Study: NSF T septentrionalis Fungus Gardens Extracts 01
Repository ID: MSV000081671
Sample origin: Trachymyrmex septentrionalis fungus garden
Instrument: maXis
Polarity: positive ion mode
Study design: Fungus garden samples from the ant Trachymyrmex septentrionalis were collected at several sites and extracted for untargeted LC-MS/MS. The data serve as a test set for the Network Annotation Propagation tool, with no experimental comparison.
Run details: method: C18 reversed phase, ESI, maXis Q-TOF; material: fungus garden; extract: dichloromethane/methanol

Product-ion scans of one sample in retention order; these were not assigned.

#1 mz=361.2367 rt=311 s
• 361.234|999
• 349.223|122
• 343.224|372
• 308.230|134
• 286.207|185
• 285.184|166
• 277.985|157
• 270.234|122
• 267.172|389
• 264.125|170
• 255.177|179
• 250.178|150
• 247.143|131
• 246.152|145
• 231.139|123
• 230.163|133
• 227.143|122
• 225.164|309
• 215.187|270
• 203.133|127
• 199.154|116
• 189.124|159
• 187.117|172
• 184.117|268
• 184.091|135
• 183.114|146
• 180.137|186
• 175.113|185

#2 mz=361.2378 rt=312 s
• 361.235|999
• 359.245|154
• 351.103|91
• 344.232|188
• 343.232|204
• 325.248|113
• 321.127|93
• 308.206|112
• 299.226|120
• 295.155|98
• 281.192|136
• 268.182|99
• 267.173|238
• 257.211|125
• 257.154|105
• 251.177|238
• 248.190|99
• 247.174|195
• 241.038|94
• 239.186|202
• 227.103|179
• 217.161|93
• 211.177|129
• 208.135|157
• 201.127|132
• 199.147|99
• 187.148|90
• 167.104|102

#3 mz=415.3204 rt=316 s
• 415.325|999
• 397.308|330
• 380.303|107
• 379.296|212
• 371.299|135
• 313.254|93
• 305.227|144
• 279.214|122
• 269.195|113
• 267.167|117
• 253.159|123
• 244.218|148
• 241.194|178
• 240.185|134
• 231.165|136
• 227.179|130
• 215.140|103
• 213.167|126
• 213.129|215
• 207.134|149
• 201.134|103
• 199.147|228
• 199.109|91
• 191.149|106
• 191.105|128
• 189.161|140
• 185.128|119
• 175.108|93

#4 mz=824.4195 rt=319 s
• 822.008|51
• 660.201|45
• 536.031|45
• 515.671|49
• 498.322|50
• 482.307|47
• 480.278|47
• 479.275|121
• 454.114|52
• 451.305|68
• 451.216|53
• 397.244|50
• 394.287|46
• 359.191|49
• 337.224|47
• 311.128|137
• 310.129|642
• 292.116|621
• 275.109|96
• 274.108|501
• 264.125|66
• 256.096|309
• 250.105|56
• 246.109|75
• 230.111|58
• 228.101|999
• 204.103|69
• 181.050|50

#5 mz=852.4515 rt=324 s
• 848.445|95
• 810.006|90
• 809.010|110
• 808.001|648
• 745.057|81
• 621.265|85
• 605.191|79
• 554.562|89
• 553.593|77
• 543.216|80
• 465.295|107
• 437.307|126
• 421.304|389
• 420.291|81
• 419.286|131
• 404.298|76
• 403.296|154
• 379.305|153
• 310.127|144
• 294.198|79
• 292.118|368
• 289.189|95
• 276.123|77
• 274.108|530
• 256.100|173
• 250.113|149
• 228.102|999
• 187.149|85

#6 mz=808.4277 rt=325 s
• 601.749|50
• 520.130|122
• 519.118|134
• 473.320|65
• 453.301|132
• 438.306|48
• 436.303|84
• 435.289|105
• 435.034|50
• 393.276|43
• 349.223|45
• 337.216|53
• 311.164|50
• 311.139|57
• 310.126|362
• 293.191|61
• 293.117|64
• 292.118|378
• 275.111|123
• 274.109|560
• 257.100|114
• 256.097|294
• 250.109|105
• 246.111|49
• 229.105|176
• 228.102|999
• 204.102|63
• 167.079|42

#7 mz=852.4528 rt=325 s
• 834.406|99
• 824.419|95
• 808.994|247
• 808.001|999
• 614.136|100
• 504.342|107
• 480.311|94
• 479.332|99
• 422.313|296
• 421.309|226
• 404.300|99
• 403.300|129
• 373.200|187
• 360.988|105
• 357.209|115
• 293.120|112
• 292.117|394
• 274.109|202
• 264.126|91
• 257.103|191
• 256.119|115
• 256.094|373
• 247.127|101
• 246.112|160
• 229.105|125
• 228.101|672
• 200.150|162
• 200.078|95

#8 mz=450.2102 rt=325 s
• 450.204|360
• 447.308|124
• 433.342|129
• 426.189|119
• 413.309|133
• 413.175|116
• 391.199|327
• 390.190|999
• 371.200|118
• 369.224|130
• 365.242|129
• 347.219|118
• 330.168|292
• 313.095|138
• 310.092|158
• 309.260|156
• 305.149|141
• 303.147|148
• 268.148|127
• 263.137|121
• 261.147|127
• 260.121|145
• 249.186|144
• 248.164|129
• 215.190|118
• 195.122|138
• 193.131|121
• 182.105|162

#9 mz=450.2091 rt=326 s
• 450.209|999
• 417.284|247
• 397.305|190
• 391.189|445
• 390.190|681
• 383.295|239
• 366.283|253
• 354.194|177
• 354.123|170
• 349.272|207
• 339.195|275
• 331.177|260
• 330.167|403
• 291.221|209
• 283.169|215
• 280.162|187
• 267.052|207
• 259.088|175
• 255.105|219
• 251.035|177
• 239.181|243
• 235.150|175
• 229.107|173
• 217.156|200
• 205.116|185
• 189.163|194
• 187.136|239
• 173.099|226

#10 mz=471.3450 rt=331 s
• 471.349|885
• 455.302|150
• 454.344|206
• 453.337|999
• 435.333|387
• 425.331|199
• 409.276|158
• 405.316|193
• 313.221|188
• 307.204|208
• 303.203|152
• 301.217|398
• 271.201|176
• 252.160|158
• 247.167|383
• 246.185|150
• 242.162|160
• 239.180|204
• 233.151|249
• 229.163|289
• 219.182|188
• 209.136|253
• 205.120|174
• 201.164|545
• 189.159|275
• 187.154|231
• 175.152|171
• 173.136|235

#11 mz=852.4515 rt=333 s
• 832.802|116
• 809.009|165
• 808.001|999
• 761.226|103
• 694.969|109
• 691.313|124
• 681.353|125
• 660.214|106
• 658.748|135
• 654.243|143
• 630.324|147
• 597.160|125
• 590.344|107
• 545.166|121
• 520.236|102
• 505.314|133
• 437.297|122
• 431.134|116
• 418.111|104
• 370.671|133
• 355.249|123
• 310.130|224
• 293.126|129
• 278.224|101
• 274.104|112
• 229.194|114
• 228.106|256
• 205.109|101

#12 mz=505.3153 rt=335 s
• 505.318|999
• 503.291|265
• 487.343|212
• 487.301|410
• 485.326|159
• 449.298|161
• 425.302|196
• 389.322|139
• 377.286|139
• 375.159|205
• 368.235|136
• 361.133|156
• 353.178|136
• 305.230|140
• 301.177|211
• 298.191|212
• 293.186|159
• 271.085|152
• 266.120|141
• 259.095|140
• 251.103|136
• 239.115|144
• 221.151|141
• 221.125|149
• 217.124|156
• 212.148|217
• 201.092|143
• 200.153|206

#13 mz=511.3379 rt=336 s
• 511.344|999
• 509.313|439
• 509.279|800
• 493.296|370
• 469.299|451
• 449.267|386
• 444.269|333
• 383.168|317
• 379.039|309
• 365.205|430
• 355.128|313
• 326.895|390
• 319.110|345
• 316.168|374
• 315.233|390
• 305.213|321
• 299.135|374
• 267.112|325
• 254.131|313
• 249.087|317
• 241.167|447
• 239.089|309
• 234.072|329
• 228.979|317
• 228.110|479
• 225.085|406
• 203.079|398
• 184.116|361

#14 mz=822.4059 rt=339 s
• 820.402|124
• 695.182|114
• 666.276|135
• 613.868|115
• 560.689|112
• 558.248|132
• 540.165|144
• 508.246|127
• 499.329|113
• 480.153|114
• 453.257|113
• 418.689|140
• 387.170|129
• 381.189|120
• 365.230|113
• 343.060|109
• 319.181|117
• 310.130|423
• 293.123|191
• 292.120|669
• 287.056|611
• 274.103|539
• 267.180|112
• 256.098|427
• 235.170|108
• 230.104|115
• 228.105|999
• 181.063|165

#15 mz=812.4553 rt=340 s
• 697.226|76
• 679.407|82
• 485.325|91
• 460.349|66
• 460.208|83
• 449.310|220
• 441.300|76
• 424.263|79
• 421.324|76
• 346.229|66
• 338.952|67
• 337.306|69
• 312.130|67
• 311.129|151
• 310.129|999
• 299.196|74
• 293.134|134
• 292.118|703
• 275.108|256
• 274.107|314
• 264.115|67
• 257.099|89
• 256.098|289
• 250.106|92
• 246.115|70
• 229.106|116
• 228.103|854
• 211.106|73

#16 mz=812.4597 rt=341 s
• 777.856|107
• 752.466|116
• 691.304|113
• 636.275|102
• 577.270|109
• 546.192|109
• 447.279|102
• 429.262|181
• 407.244|107
• 379.189|137
• 366.251|105
• 346.175|119
• 333.221|109
• 319.155|124
• 311.127|199
• 310.129|714
• 293.136|138
• 293.115|109
• 292.117|424
• 287.194|104
• 274.107|999
• 256.099|168
• 254.988|125
• 248.127|106
• 246.109|136
• 228.102|568
• 204.106|175
• 175.106|141

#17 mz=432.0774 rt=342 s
• 429.302|129
• 429.256|211
• 413.278|129
• 396.056|113
• 392.009|104
• 391.005|112
• 389.166|117
• 380.036|170
• 379.036|524
• 369.211|117
• 362.033|112
• 361.027|999
• 343.013|431
• 326.004|104
• 325.000|272
• 321.215|133
• 304.157|109
• 299.118|143
• 283.252|109
• 273.264|162
• 245.193|124
• 241.147|137
• 228.100|136
• 224.142|158
• 221.022|147
• 211.071|143
• 205.197|120
• 189.136|121

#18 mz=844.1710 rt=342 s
• 841.353|73
• 803.418|41
• 803.120|78
• 765.768|50
• 733.338|45
• 661.281|44
• 597.073|42
• 562.143|186
• 561.139|999
• 540.156|63
• 539.157|154
• 501.112|71
• 459.104|77
• 401.215|40
• 355.078|500
• 209.114|48
• 183.116|69

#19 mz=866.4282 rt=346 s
• 855.265|134
• 803.129|200
• 789.139|143
• 775.325|145
• 598.099|143
• 543.274|150
• 540.299|168
• 539.286|222
• 513.741|181
• 482.964|157
• 450.263|132
• 440.314|134
• 435.288|189
• 433.307|151
• 417.257|142
• 402.717|159
• 387.190|297
• 377.219|134
• 372.090|181
• 353.208|176
• 310.128|228
• 293.118|201
• 292.116|821
• 274.108|291
• 270.964|153
• 256.096|291
• 228.102|999
• 217.138|131

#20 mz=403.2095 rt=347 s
• 403.212|999
• 361.168|127
• 341.196|104
• 340.181|125
• 332.126|103
• 331.133|632
• 327.183|94
• 326.040|127
• 316.119|130
• 313.177|113
• 311.243|136
• 292.976|151
• 286.196|109
• 275.067|266
• 273.057|94
• 249.097|91
• 233.124|131
• 231.076|276
• 226.054|154
• 225.124|121
• 215.103|169
• 213.185|163
• 201.120|119
• 201.089|110
• 200.914|106
• 197.131|106
• 189.087|140
• 175.013|226

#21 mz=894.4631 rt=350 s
• 816.424|62
• 525.342|49
• 483.309|62
• 481.329|66
• 479.311|50
• 465.300|107
• 447.287|47
• 438.196|85
• 437.300|108
• 437.190|167
• 422.316|71
• 421.309|278
• 419.289|99
• 403.299|106
• 401.286|56
• 311.135|73
• 310.128|265
• 293.190|56
• 293.121|58
• 292.118|428
• 275.107|79
• 274.106|443
• 257.103|79
• 256.097|482
• 250.110|55
• 246.112|92
• 229.106|161
• 228.102|999

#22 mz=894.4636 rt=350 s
• 526.324|52
• 525.323|74
• 497.322|63
• 483.305|53
• 481.328|115
• 479.317|71
• 465.299|180
• 438.194|117
• 437.305|95
• 437.193|457
• 422.311|79
• 421.310|294
• 420.302|47
• 419.294|112
• 415.220|52
• 403.302|52
• 310.131|123
• 293.121|49
• 292.119|379
• 275.108|66
• 274.107|444
• 256.096|395
• 250.105|67
• 246.111|94
• 229.106|154
• 228.102|999

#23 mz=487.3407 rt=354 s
• 487.337|638
• 485.467|71
• 485.323|999
• 473.322|115
• 470.338|83
• 469.324|171
• 467.308|94
• 452.329|116
• 451.317|229
• 443.349|80
• 441.333|151
• 433.315|161
• 423.324|138
• 411.288|134
• 405.323|105
• 295.172|74
• 285.226|112
• 271.200|79
• 267.209|86
• 261.146|77
• 253.190|88
• 251.167|142
• 244.070|81
• 239.181|97
• 213.168|149
• 199.142|84
• 187.153|119
• 181.098|110

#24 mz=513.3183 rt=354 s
• 511.302|999
• 494.362|270
• 472.180|284
• 469.293|384
• 448.197|270
• 442.230|467
• 426.905|298
• 426.192|277
• 421.272|399
• 394.049|270
• 389.272|284
• 385.211|288
• 377.277|352
• 375.234|316
• 374.940|277
• 348.123|413
• 343.255|349
• 338.223|270
• 325.205|417
• 289.259|381
• 257.137|403
• 252.099|280
• 249.147|284
• 240.145|327
• 231.216|334
• 222.160|341
• 200.077|266
• 173.091|388

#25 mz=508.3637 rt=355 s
• 506.328|580
• 473.286|619
• 455.321|644
• 453.959|631
• 445.354|619
• 437.347|541
• 428.321|535
• 427.337|631
• 409.302|973
• 397.893|535
• 301.259|599
• 300.129|760
• 279.142|573
• 276.110|554
• 274.283|928
• 273.257|999
• 272.166|554
• 231.139|851
• 220.097|722
• 219.137|586
• 216.109|580
• 213.175|677
• 205.089|612
• 203.087|760
• 201.125|709
• 191.178|715
• 190.169|677
• 183.116|980

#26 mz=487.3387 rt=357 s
• 487.338|616
• 485.322|999
• 470.335|202
• 469.321|159
• 467.313|141
• 451.266|133
• 439.328|216
• 430.220|123
• 426.343|126
• 425.188|150
• 419.308|156
• 369.172|184
• 337.203|141
• 333.129|142
• 329.246|210
• 313.245|151
• 301.253|174
• 284.214|124
• 280.140|208
• 255.207|123
• 251.121|123
• 247.169|154
• 235.062|189
• 224.125|159
• 212.116|144
• 209.095|151
• 177.169|211
• 174.152|135

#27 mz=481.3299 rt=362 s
• 481.323|803
• 479.275|761
• 467.312|999
• 464.330|323
• 439.269|377
• 423.290|974
• 411.893|267
• 409.082|348
• 399.158|313
• 383.074|306
• 379.230|277
• 357.167|466
• 337.112|427
• 285.179|291
• 277.250|331
• 268.057|320
• 259.141|302
• 255.171|420
• 255.072|313
• 251.192|331
• 249.165|281
• 247.081|295
• 235.171|295
• 205.158|267
• 203.107|405
• 191.182|334
• 184.115|267
• 183.108|291

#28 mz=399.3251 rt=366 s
• 399.322|999
• 381.312|607
• 363.299|170
• 339.261|102
• 336.213|94
• 315.235|104
• 313.254|109
• 289.224|85
• 287.197|109
• 285.180|113
• 271.208|92
• 267.175|80
• 257.185|99
• 252.190|91
• 229.204|86
• 229.156|118
• 227.141|229
• 224.150|86
• 218.170|80
• 215.180|104
• 215.137|108
• 213.164|370
• 205.195|112
• 203.179|100
• 201.129|85
• 199.113|92
• 175.109|85
• 173.128|110

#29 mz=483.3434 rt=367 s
• 481.332|302
• 481.287|328
• 480.278|159
• 469.340|286
• 467.317|999
• 453.815|143
• 451.315|699
• 449.313|275
• 421.304|180
• 409.184|151
• 360.174|198
• 343.217|140
• 342.224|143
• 331.212|237
• 321.147|149
• 299.244|216
• 287.195|252
• 263.112|143
• 261.146|193
• 240.188|154
• 233.152|143
• 231.105|212
• 225.123|190
• 215.140|142
• 205.120|160
• 187.165|157
• 187.147|173
• 185.136|171

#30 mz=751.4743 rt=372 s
• 688.342|47
• 591.430|52
• 590.419|54
• 589.426|113
• 572.402|86
• 571.407|107
• 444.355|57
• 443.351|82
• 440.342|45
• 438.338|168
• 437.334|381
• 427.344|85
• 426.339|269
• 425.340|999
• 420.306|70
• 408.318|163
• 407.330|40
• 308.297|46
• 291.269|110
• 279.267|47
• 273.257|42
• 184.071|72
